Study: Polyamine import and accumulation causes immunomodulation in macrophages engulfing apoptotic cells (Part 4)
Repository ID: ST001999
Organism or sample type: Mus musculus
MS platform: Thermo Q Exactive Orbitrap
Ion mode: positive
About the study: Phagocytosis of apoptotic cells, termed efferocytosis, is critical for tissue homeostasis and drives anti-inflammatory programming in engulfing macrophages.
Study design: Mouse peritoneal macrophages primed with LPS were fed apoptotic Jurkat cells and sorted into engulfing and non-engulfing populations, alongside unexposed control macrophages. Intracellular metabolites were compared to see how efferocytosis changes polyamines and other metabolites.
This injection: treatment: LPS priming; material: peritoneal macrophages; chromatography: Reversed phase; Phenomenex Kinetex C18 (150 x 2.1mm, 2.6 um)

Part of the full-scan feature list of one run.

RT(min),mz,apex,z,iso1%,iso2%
0.61,134.069,2.6e5,-,-,-
0.61,111.538,2.4e5,-,-,-
0.61,157.028,2.0e5,-,-,-
0.61,113.529,1.4e5,-,-,-
0.61,263.145,1.3e5,-,-,-
0.61,733.847,1.4e6,-,-,-
0.61,699.853,1.4e6,-,-,-
0.61,631.866,1.4e6,-,-,-
0.61,832.820,1.3e6,-,-,-
0.61,124.037,1.3e6,-,-,-
0.61,597.872,1.2e6,-,-,-
0.61,767.840,1.1e6,-,-,-
0.61,900.807,1.0e6,-,-,-
0.61,304.894,7.9e5,-,-,-
0.61,440.869,5.8e5,-,-,-
0.61,968.794,5.7e5,-,-,-
0.61,115.037,5.4e5,-,-,-
0.61,563.879,5.1e5,-,-,-
0.61,113.036,5.0e5,-,-,-
0.61,108.537,4.6e5,-,-,-
0.61,673.847,4.1e5,-,-,-
0.61,129.139,3.9e5,-,-,-
0.61,775.826,3.8e5,-,-,-
0.61,508.856,3.5e5,-,-,-
0.61,408.918,3.4e5,-,-,-
0.61,576.844,3.2e5,-,-,-
0.61,268.961,3.1e5,-,-,-
0.61,117.139,2.7e5,-,-,-
0.61,173.078,2.0e5,-,-,-
0.61,161.018,1.8e5,-,-,-
0.61,270.977,1.7e5,-,-,-
0.62,665.859,1.4e6,-,-,-
0.62,703.363,1.3e6,-,-,-
0.62,771.351,1.2e6,-,-,-
0.62,805.344,1.1e6,-,-,-
0.62,601.382,1.1e6,-,-,-
0.62,135.053,9.2e5,-,-,-
0.62,835.828,9.1e5,-,-,-
0.62,180.063,8.5e5,-,-,-
0.62,839.338,8.1e5,-,-,-
0.62,139.048,5.8e5,-,-,-
0.62,193.131,3.1e5,-,-,-
0.62,140.032,3.1e5,-,-,-
0.62,182.079,3.1e5,-,-,-
0.62,129.052,2.3e5,-,-,-
0.62,608.868,1.4e6,-,-,-
0.62,880.817,1.4e6,-,-,-
0.62,737.357,1.3e6,-,-,-
0.62,846.824,1.2e6,-,-,-
0.62,669.370,1.2e6,2,53,-
0.62,635.376,1.1e6,-,-,-
0.62,854.810,1.1e6,-,-,-
0.62,948.805,9.8e5,-,-,-
0.62,532.894,9.2e5,-,-,-
0.62,65.020,7.9e5,-,-,-
0.62,907.326,6.6e5,2,133,-
0.62,175.119,6.0e5,-,-,-
0.62,448.884,4.6e5,-,-,-
0.62,167.043,4.3e5,-,-,-
0.62,154.047,2.7e5,-,-,-
0.63,82.027,1.2e6,-,-,-
0.63,572.853,1.1e6,-,-,-
0.63,561.873,1.0e6,-,-,-
0.63,258.899,9.3e5,-,-,-
0.63,115.037,7.5e5,-,-,-
0.63,122.925,7.3e5,-,-,-
0.63,160.968,5.8e5,-,-,-
0.63,140.068,5.2e5,-,-,-
0.63,394.874,5.0e5,-,-,-
0.63,316.878,4.5e5,-,-,-
0.63,108.949,4.1e5,-,-,-
0.63,199.990,3.1e5,-,-,-
0.63,78.032,3.0e5,-,-,-
0.63,125.032,2.8e5,-,-,-
0.63,694.831,1.3e6,-,-,-
0.63,278.922,8.3e5,-,-,-
0.63,433.113,7.1e5,-,-,-
0.63,562.825,6.9e5,-,-,-
0.63,166.047,3.3e5,-,-,-
0.63,106.038,2.4e5,-,-,-
0.64,312.857,9.4e5,-,-,-
0.64,114.893,5.1e5,-,-,-
0.64,196.094,3.2e5,-,-,-
0.64,244.870,1.3e6,-,-,-
0.64,112.896,1.3e6,-,-,-
0.64,452.750,9.8e5,-,-,-
0.64,268.893,9.0e5,-,-,-
0.64,135.003,7.9e5,-,-,-
0.64,510.709,6.3e5,-,-,-
0.64,302.828,5.6e5,-,-,-
0.64,204.922,4.8e5,-,-,-
0.64,246.867,3.9e5,-,-,-
0.65,205.068,1.4e6,-,-,-
0.65,214.836,1.2e6,-,-,-
0.65,212.839,1.1e6,-,-,-
0.65,121.975,1.1e6,-,-,-
0.65,142.901,1.0e6,-,-,-
0.65,438.728,7.9e5,-,-,-
0.65,154.880,6.7e5,-,-,-
0.65,156.877,6.0e5,-,-,-
0.65,169.986,3.6e5,-,-,-
0.65,123.972,3.0e5,-,-,-
0.65,105.111,1.4e6,-,-,-
0.65,492.845,1.4e6,-,-,-
0.65,370.740,1.4e6,-,-,-
0.65,380.921,1.3e6,-,-,-
0.65,432.693,1.3e6,-,-,-
0.65,496.838,1.3e6,-,-,-
0.65,438.928,1.3e6,-,-,-
0.65,270.797,1.2e6,-,-,-
0.65,150.112,1.0e6,-,-,-
0.65,260.814,9.4e5,-,-,-
0.65,376.731,8.7e5,-,-,-
0.65,148.060,8.7e5,-,-,-
0.65,330.752,7.5e5,-,-,-
0.65,440.925,7.2e5,-,-,-
0.65,498.883,6.9e5,-,-,-
0.65,552.799,6.8e5,-,-,-
0.65,434.886,6.8e5,-,-,-
0.65,129.102,6.7e5,-,-,-
0.65,496.886,6.6e5,-,-,-
0.65,554.797,6.4e5,-,-,-
0.65,334.943,5.3e5,-,-,-
0.65,554.845,5.3e5,-,-,-
0.65,498.835,5.1e5,-,-,-
0.65,394.899,4.6e5,-,-,-
0.65,510.816,4.6e5,-,-,-
0.65,612.756,4.3e5,-,-,-
0.65,338.985,3.9e5,-,-,-
0.65,558.839,3.7e5,-,-,-
0.65,546.612,3.7e5,-,-,-
0.65,550.803,3.3e5,-,-,-
0.65,336.940,3.3e5,-,-,-
0.65,365.105,3.1e5,-,-,-
0.65,392.753,2.3e5,-,-,-
0.65,632.592,1.8e5,-,-,-
0.65,636.782,1.7e5,-,-,-
0.66,442.969,4.5e5,-,-,-
0.66,114.066,3.9e5,-,-,-
0.66,145.049,2.1e5,-,-,-
0.66,142.941,1.9e5,-,-,-
0.66,448.714,1.5e5,-,-,-
0.67,123.081,4.5e5,-,-,-
0.67,85.029,2.0e5,-,-,-
0.67,552.651,1.3e5,-,-,-
0.68,75.056,1.4e6,-,-,-
0.68,398.760,1.3e6,-,-,-
0.68,153.139,1.3e6,-,-,-
0.68,376.779,1.2e6,-,-,-
0.68,456.719,1.2e6,-,-,-
0.68,146.117,1.1e6,-,-,-
0.68,396.763,1.1e6,-,-,-
0.68,120.966,1.0e6,-,-,-
0.68,124.087,9.0e5,-,-,-
0.68,434.737,8.8e5,-,-,-
0.68,130.050,8.6e5,-,-,-
0.68,296.820,8.4e5,-,-,-
0.68,274.838,8.4e5,-,-,-
0.68,86.097,8.3e5,-,-,-
0.68,202.903,7.7e5,-,-,-
0.68,458.716,7.3e5,-,-,-
0.68,436.734,7.3e5,-,-,-
0.68,308.090,7.1e5,-,-,-
0.68,134.118,6.6e5,-,-,-
0.68,432.740,6.2e5,-,-,-
0.68,514.678,6.0e5,-,-,-
0.68,342.799,5.7e5,-,-,-
0.68,378.776,5.7e5,-,-,-
0.68,189.073,5.6e5,-,-,-
0.68,160.133,5.2e5,-,-,-
0.68,284.841,5.2e5,-,-,-
0.68,496.737,5.1e5,-,-,-
0.68,262.859,5.0e5,-,-,-
0.68,222.112,4.8e5,-,-,-
0.68,89.072,4.7e5,-,-,-
0.68,356.776,4.5e5,-,-,-
0.68,240.859,4.3e5,-,-,-
0.68,516.723,3.9e5,-,-,-
0.68,288.859,3.8e5,-,-,-
0.68,192.159,3.7e5,-,-,-
0.68,414.734,3.7e5,-,-,-
0.68,334.794,3.5e5,-,-,-
0.68,576.678,3.4e5,-,-,-
0.68,148.043,3.1e5,-,-,-
0.68,150.128,3.0e5,-,-,-
0.68,158.154,3.0e5,-,-,-
0.68,498.734,3.0e5,-,-,-
0.68,472.693,3.0e5,-,-,-
0.68,574.633,2.9e5,-,-,-
0.68,580.719,2.8e5,-,-,-
0.68,572.636,2.8e5,-,-,-
0.68,512.681,2.7e5,-,-,-
0.68,412.737,2.6e5,-,-,-
0.68,199.180,2.6e5,-,-,-
0.68,144.102,2.5e5,-,-,-
0.68,522.761,2.5e5,-,-,-
0.68,364.828,2.4e5,-,-,-
0.68,574.681,2.4e5,-,-,-
0.68,578.675,2.3e5,-,-,-
0.68,166.097,2.2e5,-,-,-
0.68,474.690,2.2e5,-,-,-
0.68,358.773,2.2e5,-,-,-
0.68,157.097,2.0e5,-,-,-
0.68,123.092,2.0e5,-,-,-
0.68,460.713,2.0e5,-,-,-
0.68,480.745,2.0e5,-,-,-
0.68,416.732,1.9e5,-,-,-
0.68,141.066,1.8e5,-,-,-
0.68,126.022,1.8e5,-,-,-
0.68,482.742,1.7e5,-,-,-
0.68,518.672,1.7e5,-,-,-
0.68,476.734,1.7e5,-,-,-
0.68,638.678,1.7e5,-,-,-
0.68,598.659,1.5e5,-,-,-
0.68,452.709,1.5e5,-,-,-
0.68,532.696,1.5e5,-,-,-
0.68,636.680,1.5e5,-,-,-
0.68,576.630,1.5e5,-,-,-
0.68,570.639,1.4e5,-,-,-
0.68,474.738,1.4e5,-,-,-
0.68,616.845,1.3e5,-,-,-
0.68,402.755,1.1e5,-,-,-
0.68,238.862,1.1e6,-,-,-
0.68,374.782,9.0e5,-,-,-
0.68,454.722,6.3e5,-,-,-
0.68,458.763,5.1e5,-,-,-
0.68,298.818,5.1e5,-,-,-
0.68,460.761,4.9e5,-,-,-
0.68,518.719,4.6e5,-,-,-
0.68,354.779,4.3e5,-,-,-
0.68,494.740,4.3e5,-,-,-
0.68,158.964,4.2e5,-,-,-
0.68,332.797,3.8e5,-,-,-
0.68,151.096,2.4e5,-,-,-
0.68,520.716,2.2e5,-,-,-
0.68,196.877,1.9e5,-,-,-
0.68,532.649,1.8e5,-,-,-
0.68,634.636,1.6e5,-,-,-
0.68,494.693,1.4e5,-,-,-
0.68,550.654,1.2e5,-,-,-
0.68,324.734,1.1e5,-,-,-
0.69,182.902,3.1e5,-,-,-
0.69,80.050,2.5e5,-,-,-
0.69,187.057,1.5e5,-,-,-
0.69,136.112,1.4e5,-,-,-
0.69,534.693,1.3e5,-,-,-
0.69,96.045,1.1e5,-,-,-
0.69,300.815,1.0e5,-,-,-
0.69,400.805,9.8e5,-,-,-
0.69,438.778,7.9e5,-,-,-
0.69,402.802,6.5e5,-,-,-
0.69,276.836,5.2e5,-,-,-
0.69,358.820,4.5e5,-,-,-
0.69,166.934,3.1e5,-,-,-
0.69,306.870,3.1e5,-,-,-
0.69,578.722,2.5e5,-,-,-
0.69,416.779,2.1e5,-,-,-
0.69,462.757,1.8e5,-,-,-
0.69,266.877,1.6e5,-,-,-
0.69,124.039,1.4e5,-,-,-
0.69,157.084,1.4e5,-,-,-
0.69,514.756,1.2e5,-,-,-
0.69,290.802,1.2e5,-,-,-
0.69,179.064,1.0e5,-,-,-
0.70,278.880,1.3e6,-,-,-
0.70,86.061,1.0e6,-,-,-
0.70,378.823,9.7e5,-,-,-
0.70,116.995,9.6e5,-,-,-
0.70,436.782,8.3e5,-,-,-
0.70,380.820,6.2e5,-,-,-
0.70,100.989,6.0e5,-,-,-
0.70,498.782,4.7e5,-,-,-
0.70,144.952,4.3e5,-,-,-
0.70,560.782,3.6e5,-,-,-
0.70,520.764,3.1e5,-,-,-
0.70,210.935,2.9e5,-,-,-
0.70,440.776,2.6e5,-,-,-
0.70,420.820,2.6e5,-,-,-
0.70,556.740,2.5e5,-,-,-
0.70,231.083,2.1e5,-,-,-
0.70,268.820,1.9e5,-,-,-
0.70,582.764,1.9e5,-,-,-
0.70,422.786,1.7e5,-,-,-
0.70,518.798,1.7e5,-,-,-
0.70,94.066,1.5e5,-,-,-
0.70,562.779,1.5e5,-,-,-
0.70,620.886,1.3e5,-,-,-
0.70,175.090,1.1e5,-,-,-
0.70,384.869,9.6e4,-,-,-
0.70,209.120,8.7e4,-,-,-
0.70,404.847,1.3e6,-,-,-
0.70,124.938,1.3e6,-,-,-
0.70,344.843,9.3e5,-,-,-
0.70,502.823,8.0e5,-,-,-
0.70,139.050,7.3e5,-,-,-
0.70,336.838,6.4e5,-,-,-
0.70,440.823,6.2e5,-,-,-
0.70,462.805,5.2e5,-,-,-
0.70,244.896,4.5e5,-,-,-
0.70,261.130,4.3e5,-,-,-
0.70,300.862,4.0e5,-,-,-
0.70,500.779,3.6e5,-,-,-
0.70,98.072,3.1e5,-,-,-
0.70,622.782,2.6e5,-,-,-
0.70,524.805,2.6e5,-,-,-
0.70,264.911,2.4e5,-,-,-
0.70,558.738,2.4e5,-,-,-
0.70,442.820,2.4e5,-,-,-
0.70,338.836,2.1e5,-,-,-
0.70,360.817,2.0e5,-,-,-
0.70,394.797,2.0e5,-,-,-
0.70,640.722,1.8e5,-,-,-
0.70,166.086,1.8e5,-,-,-
0.70,142.015,1.7e5,-,-,-
0.70,464.802,1.7e5,-,-,-
0.70,418.776,1.6e5,-,-,-
0.70,330.893,1.4e5,-,-,-
0.70,172.152,1.4e5,-,-,-
0.70,478.779,1.3e5,-,-,-
0.70,376.857,1.3e5,-,-,-
0.70,618.740,1.3e5,-,-,-
0.70,702.722,1.3e5,-,-,-
0.70,110.060,1.2e5,-,-,-
0.70,270.817,1.1e5,-,-,-
0.70,136.022,1.1e5,-,-,-
0.70,208.817,1.0e5,-,-,-
0.70,138.055,1.0e5,-,-,-
0.71,398.839,4.7e5,-,-,-
0.71,128.143,3.6e5,-,-,-
0.71,160.920,2.2e5,-,-,-
0.71,642.720,1.3e5,-,-,-
0.71,240.180,1.3e5,-,-,-
0.71,280.878,9.4e4,-,-,-
0.71,114.066,8.9e4,-,-,-
0.71,142.086,1.7e5,-,-,-
0.71,330.820,1.2e5,-,-,-
0.71,233.871,8.2e4,-,-,-
0.72,171.149,1.2e6,-,-,-
0.72,480.842,6.2e5,-,-,-
0.72,600.800,3.0e5,-,-,-
0.72,98.061,2.1e5,-,-,-
0.72,562.928,1.4e5,-,-,-
0.72,119.090,1.1e5,-,-,-
0.72,352.802,1.1e5,-,-,-
0.72,325.015,9.2e4,-,-,-
0.72,496.816,8.3e4,-,-,-
0.72,360.883,1.2e6,-,-,-
0.72,131.118,4.2e5,-,-,-
0.72,420.987,2.8e5,-,-,-
0.72,540.946,1.6e5,-,-,-
0.72,167.043,1.4e5,-,-,-
0.72,173.916,1.4e5,-,-,-
0.72,245.945,1.2e5,-,-,-
0.72,101.079,8.0e4,-,-,-
0.73,458.860,4.1e5,-,-,-
0.73,251.888,3.7e5,-,-,-
0.73,256.898,2.1e5,-,-,-
0.73,284.163,2.0e5,-,-,-
0.73,215.979,1.1e5,-,-,-
0.73,241.216,6.4e4,-,-,-
0.74,338.901,1.0e6,-,-,-
0.74,204.123,5.8e5,-,-,-
0.74,213.982,3.7e5,-,-,-
0.74,141.014,3.7e5,-,-,-
0.74,258.109,3.4e5,-,-,-
0.74,313.888,3.2e5,-,-,-
0.74,210.127,2.4e5,-,-,-
0.74,297.916,2.3e5,-,-,-
0.74,235.916,2.0e5,-,-,-
0.74,136.062,1.5e5,-,-,-
0.74,140.005,1.3e5,-,-,-
0.74,392.820,1.2e5,-,-,-
0.74,272.861,1.0e5,-,-,-
0.74,253.885,9.7e4,-,-,-
0.74,114.074,9.6e4,-,-,-
0.74,129.102,9.4e4,-,-,-
0.74,121.053,8.3e4,-,-,-
0.74,148.097,7.2e4,-,-,-
0.74,126.078,6.8e4,-,-,-
0.74,225.015,6.5e4,-,-,-
0.74,113.035,6.4e4,-,-,-
0.74,265.022,6.1e4,-,-,-
0.74,170.081,6.1e4,-,-,-
0.74,170.117,5.1e4,-,-,-
0.74,308.090,6.0e5,-,-,-
0.74,268.103,5.2e5,-,-,-
0.74,261.036,5.1e5,-,-,-
0.74,196.961,5.0e5,-,-,-
0.74,84.058,3.0e5,-,-,-
0.74,218.943,1.8e5,-,-,-
0.74,187.126,1.5e5,-,-,-
0.74,370.838,1.4e5,-,-,-
0.74,411.865,1.3e5,-,-,-
0.74,140.006,1.1e5,-,-,-
0.74,330.072,1.1e5,-,-,-
0.74,228.232,8.6e4,-,-,-
0.74,301.029,7.9e4,-,-,-
0.74,279.047,7.7e4,-,-,-
0.74,490.797,7.3e4,-,-,-
0.74,414.896,6.8e4,-,-,-
